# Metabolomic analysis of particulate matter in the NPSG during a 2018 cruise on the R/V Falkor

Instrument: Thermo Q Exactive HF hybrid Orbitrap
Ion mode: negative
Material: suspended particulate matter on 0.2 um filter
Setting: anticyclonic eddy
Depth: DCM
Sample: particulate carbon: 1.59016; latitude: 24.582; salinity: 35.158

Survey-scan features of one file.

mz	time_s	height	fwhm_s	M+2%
727.782	1283	4.5e5	11	-
732.429	1283	4.0e5	25	-
504.860	1283	3.8e5	24	-
538.334	1283	3.7e5	21	-
825.060	1283	3.5e5	22	-
390.870	1283	3.0e5	11	-
162.067	1283	2.9e5	17	-
173.046	1283	2.5e5	7	-
873.714	1283	2.3e5	11	-
446.874	1283	1.9e5	11	-
207.953	1283	1.7e5	5	-
416.900	1284	6.1e5	36	-
641.824	1284	6.1e5	5	-
897.707	1284	5.9e5	5	-
754.418	1284	5.9e5	20	-
599.834	1284	5.7e5	23	-
864.718	1284	5.7e5	32	-
730.785	1284	5.6e5	16	-
717.446	1284	4.9e5	18	-
710.116	1284	4.8e5	26	-
402.373	1284	3.5e5	30	-
808.061	1284	2.8e5	8	-
516.333	1284	2.4e5	11	-
717.291	1284	2.3e5	9	-
662.774	1285	6.6e5	49	-
702.792	1285	6.3e5	23	-
822.754	1285	6.0e5	26	-
648.119	1285	5.5e5	19	-
688.137	1285	5.2e5	5	-
790.074	1285	4.3e5	26	-
676.111	1285	4.1e5	11	-
356.399	1285	3.2e5	7	-
745.438	1285	3.1e5	11	-
143.107	1285	2.5e5	10	-
618.811	1285	2.3e5	7	-
270.920	1285	2.1e5	13	-
398.810	1285	1.7e5	13	-
139.993	1286	4.8e5	11	-
715.756	1286	3.5e5	12	-
227.326	1286	3.3e5	6	-
